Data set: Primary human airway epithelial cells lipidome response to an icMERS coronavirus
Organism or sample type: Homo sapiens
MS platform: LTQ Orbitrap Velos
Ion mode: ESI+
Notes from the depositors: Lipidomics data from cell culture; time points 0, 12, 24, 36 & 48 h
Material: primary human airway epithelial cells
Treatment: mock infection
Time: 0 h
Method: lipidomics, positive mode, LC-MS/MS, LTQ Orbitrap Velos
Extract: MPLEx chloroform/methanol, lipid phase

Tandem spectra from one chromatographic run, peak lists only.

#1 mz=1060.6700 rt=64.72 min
(1043.0994 100)
(339.3558 37)
(697.2728 37)
(1042.3972 37)
(639.6395 34)
(778.6531 34)
(450.3729 32)
(968.4563 29)
(341.3214 21)
(983.0845 21)

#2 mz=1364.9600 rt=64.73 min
(1306.1411 100)
(1347.2593 76)
(1108.8679 61)
(1257.2515 34)
(670.6497 34)
(948.3391 32)
(1307.3315 29)
(898.0470 28)
(941.7625 28)
(1302.3391 26)

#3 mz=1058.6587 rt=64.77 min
(1041.3346 100)
(751.8876 97)
(454.4052 88)
(971.0172 81)
(613.8108 79)
(998.7886 75)
(873.0583 62)
(727.8190 59)
(456.3662 58)
(898.0425 56)

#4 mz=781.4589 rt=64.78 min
(390.4028 100)
(391.3229 89)
(738.7147 61)
(722.5270 51)
(737.6256 47)
(763.7057 45)
(392.4227 33)
(721.5398 27)
(640.7292 17)
(657.8219 11)

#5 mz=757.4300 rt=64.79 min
(739.8031 100)
(381.4246 79)
(391.4220 70)
(390.3461 70)
(392.3521 52)
(393.3958 50)
(740.5803 42)
(365.3955 31)
(364.4219 20)
(368.4034 19)

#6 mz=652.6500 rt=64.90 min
(634.6413 100)
(652.6543 66)
(285.2986 15)
(284.2954 12)
(267.2880 8)
(286.3008 7)
(266.2849 6)
(303.3090 5)
(616.6302 4)
(268.2657 3)

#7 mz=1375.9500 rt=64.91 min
(969.9496 100)
(701.7735 88)
(1333.0284 76)
(1358.4381 71)
(971.6219 60)
(799.5292 55)
(695.6843 51)
(481.5881 48)
(513.4315 48)
(1295.7299 47)

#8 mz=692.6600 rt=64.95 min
(184.0736 100)
(674.6446 90)
(341.3037 20)
(656.6363 11)
(391.3238 11)
(300.2915 8)
(657.5751 6)
(109.1023 6)
(653.7984 5)
(202.0985 5)

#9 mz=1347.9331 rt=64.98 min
(1092.5658 100)
(1008.0889 54)
(1330.2926 53)
(1085.9521 52)
(1302.2994 47)
(1221.5718 46)
(991.9434 44)
(605.3566 41)
(789.8560 39)
(1160.5198 38)

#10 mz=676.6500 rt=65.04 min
(658.7363 100)
(657.8090 41)
(646.7581 14)
(645.7393 9)
(328.3339 8)
(310.3400 6)
(300.2952 5)
(264.2735 5)
(292.3084 4)
(282.2743 4)

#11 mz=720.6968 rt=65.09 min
(702.8075 100)
(184.0860 89)
(579.6334 59)
(662.7001 53)
(703.6907 41)
(644.7440 24)
(605.7673 22)
(685.8523 12)
(684.9586 8)
(577.6676 7)

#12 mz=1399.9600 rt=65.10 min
(852.5880 100)
(823.5610 65)
(851.6002 59)
(824.5942 50)
(825.6621 50)
(853.6700 33)
(577.6456 31)
(850.5924 30)
(822.5646 29)
(576.6904 27)

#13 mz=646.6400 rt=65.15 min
(628.7314 100)
(265.2938 28)
(264.3105 21)
(616.7051 16)
(627.7800 12)
(266.2739 10)
(283.2998 3)
(615.8543 3)
(629.8267 2)
(282.2997 2)

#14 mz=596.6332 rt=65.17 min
(578.7147 100)
(579.6522 36)
(328.4072 25)
(296.3383 23)
(560.6782 20)
(300.2282 18)
(550.6262 17)
(536.7076 14)
(340.3891 14)
(577.7199 10)

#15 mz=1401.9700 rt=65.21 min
(1289.4321 100)
(853.3682 94)
(1384.2573 76)
(824.3906 75)
(881.0186 74)
(1366.3445 70)
(1310.3195 69)
(592.7688 64)
(777.2957 64)
(1190.0184 61)

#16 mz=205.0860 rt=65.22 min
(149.1321 100)
(163.1137 71)
(184.0729 61)
(182.1808 55)
(130.1235 54)
(187.1446 51)
(123.1172 49)
(144.1016 46)
(192.9738 45)
(133.1745 40)

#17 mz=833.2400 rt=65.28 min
(184.0734 100)
(355.0701 87)
(356.0705 66)
(299.0619 39)
(221.0843 28)
(239.0950 24)
(149.0450 23)
(300.0627 20)
(359.0288 18)
(281.0516 17)

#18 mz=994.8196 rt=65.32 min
(498.5522 100)
(497.5496 94)
(496.5468 38)
(499.5544 32)
(434.2467 28)
(406.2121 9)
(184.0727 7)
(143.0996 6)
(630.7703 5)
(167.2024 5)

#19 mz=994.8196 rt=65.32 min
(497.6080 100)
(496.6829 30)
(434.4080 25)
(977.1978 12)
(603.7126 6)
(625.8206 6)
(308.3077 5)
(977.9985 5)
(853.9259 5)
(407.3503 4)

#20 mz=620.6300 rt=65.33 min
(265.2724 100)
(264.2691 71)
(620.6339 67)
(266.2752 33)
(283.2829 19)
(602.6217 15)
(282.2797 14)
(253.2723 13)
(252.2693 10)
(284.2859 8)

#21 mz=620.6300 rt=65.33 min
(602.6704 100)
(265.2551 30)
(264.2534 19)
(590.7028 14)
(266.2377 13)
(283.2552 3)
(603.6563 3)
(355.3909 2)
(356.3926 2)
(600.6982 2)

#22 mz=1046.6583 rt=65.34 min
(873.6724 100)
(550.7985 91)
(795.6764 72)
(1028.8336 72)
(325.1896 52)
(561.5027 49)
(457.3472 45)
(665.5133 44)
(496.5699 43)
(353.3278 33)

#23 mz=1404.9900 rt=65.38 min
(1387.3193 100)
(1309.7874 87)
(1291.4720 70)
(1388.4037 70)
(831.6478 65)
(867.6240 61)
(803.2103 57)
(857.7061 57)
(970.7482 55)
(715.7296 53)

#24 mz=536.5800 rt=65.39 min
(519.1259 100)
(503.1784 27)
(281.0771 15)
(520.2691 10)
(256.2953 6)
(504.2150 5)

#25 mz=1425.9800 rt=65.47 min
(851.5879 100)
(850.6904 60)
(865.5521 51)
(849.6886 43)
(852.5836 41)
(853.6600 26)
(575.5754 25)
(879.6479 23)
(824.6052 21)
(823.6176 19)

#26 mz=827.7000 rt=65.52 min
(184.0316 100)
(809.7806 38)
(686.7572 10)
(768.6199 5)
(184.8379 5)
(571.5636 3)
(575.4741 2)
(573.5465 2)
(767.6962 2)
(769.9244 2)

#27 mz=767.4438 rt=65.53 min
(393.4064 100)
(375.4158 37)
(750.5859 35)
(749.9385 34)
(723.5341 22)
(724.6290 18)
(626.6435 14)
(340.0273 12)
(748.8287 11)
(707.6290 9)

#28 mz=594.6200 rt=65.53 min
(594.6151 100)
(576.6079 21)
(295.3000 10)
(267.2686 10)
(311.3144 9)
(310.3093 8)
(328.3407 6)
(239.2374 6)
(327.3370 6)
(323.3314 4)

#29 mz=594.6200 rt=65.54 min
(576.6912 100)
(577.6513 41)
(310.3361 30)
(536.6379 24)
(309.2789 22)
(267.2369 19)
(295.3015 16)
(328.3369 13)
(323.3687 9)
(239.2179 7)

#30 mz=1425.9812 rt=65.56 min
(867.6123 100)
(866.6146 98)
(852.7212 75)
(853.6792 61)
(1410.3793 56)
(1422.1814 48)
(837.8007 33)
(1409.7771 30)
(891.5908 30)
(879.5782 30)
